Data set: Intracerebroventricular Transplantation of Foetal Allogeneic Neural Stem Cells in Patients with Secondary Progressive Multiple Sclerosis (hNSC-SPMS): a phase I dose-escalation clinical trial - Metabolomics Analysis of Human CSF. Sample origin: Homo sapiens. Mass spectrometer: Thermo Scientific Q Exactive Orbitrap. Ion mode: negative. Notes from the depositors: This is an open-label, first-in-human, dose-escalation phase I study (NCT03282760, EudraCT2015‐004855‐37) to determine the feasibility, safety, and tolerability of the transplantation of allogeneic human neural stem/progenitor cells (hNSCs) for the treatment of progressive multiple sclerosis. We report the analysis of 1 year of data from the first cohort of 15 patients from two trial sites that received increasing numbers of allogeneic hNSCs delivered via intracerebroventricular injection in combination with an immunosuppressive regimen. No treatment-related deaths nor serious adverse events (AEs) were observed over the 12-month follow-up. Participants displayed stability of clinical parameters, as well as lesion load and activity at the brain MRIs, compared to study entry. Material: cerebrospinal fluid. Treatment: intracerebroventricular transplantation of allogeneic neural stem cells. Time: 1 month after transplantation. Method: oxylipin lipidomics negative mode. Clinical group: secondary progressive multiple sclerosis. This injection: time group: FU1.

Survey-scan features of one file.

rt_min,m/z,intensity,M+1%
0.78,649.1266,5.2e4,-
0.78,178.8330,5.2e4,-
0.78,241.7577,4.7e4,-
0.78,588.7266,4.6e4,-
0.78,230.9494,4.6e4,-
0.79,264.7811,2.1e5,-
0.79,175.8388,1.5e5,-
0.79,468.8150,1.3e5,-
0.79,388.8746,1.0e5,-
0.79,644.6885,9.2e4,-
0.79,252.9513,8.9e4,-
0.79,207.9227,8.1e4,-
0.79,202.8276,8.0e4,-
0.79,585.6644,6.5e4,-
0.79,118.9256,5.8e4,-
0.79,340.7118,5.7e4,-
0.79,290.0883,5.6e4,-
0.79,700.6505,5.4e4,-
0.79,296.0381,5.0e4,-
0.79,177.8360,4.9e4,-
0.79,156.9664,4.4e4,-
0.79,409.7912,4.3e4,-
0.79,166.8352,1.6e5,-
0.79,173.8418,1.5e5,-
0.79,168.8314,1.1e5,-
0.79,317.8559,9.8e4,-
0.79,584.7326,8.4e4,-
0.79,467.7495,7.0e4,-
0.79,223.9176,6.6e4,-
0.79,146.0448,6.6e4,-
0.79,149.9343,6.4e4,-
0.79,310.9028,6.0e4,-
0.79,426.8198,5.4e4,-
0.79,720.1506,5.2e4,-
0.79,469.7467,4.7e4,-
0.79,168.8569,3.4e4,-
0.80,171.0057,1.8e5,-
0.80,395.8252,1.1e5,-
0.80,170.8467,9.9e4,-
0.80,525.7078,9.4e4,-
0.80,465.7527,7.7e4,-
0.80,524.7771,7.4e4,-
0.80,470.8120,7.0e4,-
0.80,293.8769,6.0e4,-
0.80,352.7834,5.5e4,-
0.80,110.8977,4.3e4,-
0.80,457.7781,4.3e4,-
0.80,162.0481,4.1e4,-
0.80,407.7941,4.0e4,-
0.80,390.8717,3.5e4,-
0.81,351.8613,2.6e5,-
0.81,408.8594,1.5e5,-
0.81,526.7737,1.2e5,-
0.81,182.9064,1.1e5,-
0.81,455.7812,1.1e5,-
0.81,272.9576,1.0e5,-
0.81,453.7841,7.8e4,-
0.81,234.8684,5.9e4,-
0.81,191.9276,5.5e4,-
0.81,107.9057,5.1e4,-
0.81,446.8335,5.0e4,-
0.81,582.7349,4.6e4,-
0.81,296.0865,3.1e4,-
0.81,273.8919,3.0e4,-
0.81,353.8583,2.6e5,-
0.81,328.9190,2.2e5,-
0.81,315.8588,1.4e5,-
0.81,410.8564,1.3e5,-
0.81,330.9160,1.3e5,-
0.81,350.9010,1.2e5,-
0.81,397.8221,1.0e5,-
0.81,140.0107,8.2e4,-
0.81,355.8554,8.0e4,-
0.81,319.8785,7.8e4,-
0.81,339.8635,7.5e4,-
0.81,180.8588,6.7e4,-
0.81,292.8275,6.0e4,-
0.81,313.8893,5.8e4,-
0.81,156.9148,5.6e4,-
0.81,236.8645,4.9e4,-
0.81,271.8949,4.5e4,-
0.81,295.8735,4.2e4,-
0.81,233.9226,4.0e4,-
0.81,238.8529,3.9e4,-
0.81,417.8072,3.4e4,-
0.82,147.9372,1.7e5,-
0.82,237.9150,1.4e5,-
0.82,386.8777,1.2e5,-
0.82,337.8668,1.2e5,-
0.82,352.8980,7.4e4,-
0.82,216.8552,7.1e4,-
0.82,375.8142,6.6e4,-
0.82,218.8524,6.4e4,-
0.82,168.8490,4.9e4,-
0.82,373.8433,4.7e4,-
0.82,132.9222,4.6e4,-
0.82,238.8914,4.6e4,-
0.82,350.7860,4.2e4,-
0.82,193.8571,3.7e4,-
0.82,419.8043,3.5e4,-
0.82,375.8403,3.3e4,-
0.82,191.8600,3.2e4,-
0.82,154.9177,1.5e5,-
0.82,277.9125,1.3e5,-
0.82,141.8670,9.9e4,-
0.82,297.9185,7.9e4,-
0.82,412.8534,5.4e4,-
0.82,228.9646,4.7e4,-
0.82,175.8488,3.1e4,-
0.82,144.8718,3.0e4,-
0.82,328.8043,2.9e4,-
0.82,399.8191,2.7e4,-
0.83,161.8489,2.1e5,-
0.83,209.8334,1.8e5,-
0.83,181.8382,1.4e5,-
0.83,159.8777,1.2e5,-
0.83,275.9576,1.2e5,-
0.83,219.8451,1.1e5,-
0.83,165.8428,7.3e4,-
0.83,185.8937,7.1e4,-
0.83,373.8175,6.8e4,-
0.83,184.9034,6.0e4,-
0.83,143.8640,5.9e4,-
0.83,361.8458,3.6e4,-
0.83,280.8270,3.4e4,-
0.83,178.8968,3.3e4,-
0.83,126.8725,3.3e4,-
0.83,243.7904,2.6e4,-
0.83,697.9747,2.3e4,-
0.83,163.8459,2.1e5,-
0.83,129.8661,1.4e5,-
0.83,123.8767,7.6e4,-
0.83,359.8487,6.1e4,-
0.83,212.8863,4.6e4,-
0.83,198.8889,4.3e4,-
0.83,142.8748,4.3e4,-
0.83,288.8587,3.1e4,-
0.84,128.8769,5.1e4,-
0.84,234.8689,3.8e4,-
0.84,223.8312,3.6e4,-
0.84,203.8439,3.3e4,-
0.84,218.8738,3.1e4,-
0.84,623.9559,3.0e4,-
0.84,583.1390,2.9e4,-
0.84,286.8618,2.8e4,-
0.84,241.1807,2.4e4,-
0.84,296.8904,2.3e4,-
0.85,161.8748,6.6e4,-
0.85,126.8798,6.5e4,-
0.85,187.8730,6.2e4,-
0.85,241.7932,3.5e4,-
0.85,164.9265,3.3e4,-
0.85,104.9526,2.5e4,-
0.85,219.8626,2.3e4,-
0.85,228.9030,2.1e4,-
0.85,159.8592,6.6e4,-
0.85,199.8731,6.6e4,-
0.85,221.8342,5.7e4,-
0.85,201.8700,4.2e4,-
0.85,585.9813,3.9e4,-
0.85,170.8701,3.9e4,-
0.85,189.8701,3.7e4,-
0.85,587.9790,3.4e4,-
0.85,221.8248,3.3e4,-
0.85,621.9584,2.9e4,-
0.85,136.9087,2.8e4,-
0.86,132.9663,8.4e4,-
0.86,341.9295,4.8e4,-
0.87,119.0338,1.8e5,-
0.87,103.9190,1.8e5,-
0.87,187.9773,1.6e5,-
0.87,187.0217,1.2e5,-
0.87,243.0624,1.1e5,-
0.87,151.0253,1.1e5,-
0.87,133.0495,9.5e4,-
0.87,267.0738,9.3e4,-
0.87,217.9518,9.0e4,-
0.87,279.0396,6.9e4,-
0.87,435.9588,6.3e4,-
0.87,169.8987,5.4e4,-
0.87,125.8979,4.6e4,-
0.87,143.9506,4.6e4,-
0.87,341.9085,4.4e4,-
0.87,211.8938,3.2e4,-
0.88,375.0263,3.0e5,-
0.88,325.0658,2.7e5,-
0.88,111.0076,2.5e5,-
0.88,409.0107,2.4e5,-
0.88,245.9834,2.3e5,-
0.88,130.0863,2.3e5,-
0.88,189.0400,2.3e5,-
0.88,382.1010,2.1e5,-
0.88,132.8669,2.0e5,-
0.88,180.0661,1.9e5,-
0.88,202.0719,1.8e5,-
0.88,161.9614,1.8e5,-
0.88,185.9935,1.7e5,-
0.88,123.9010,1.6e5,-
0.88,173.0087,1.6e5,-
0.88,130.0499,1.6e5,-
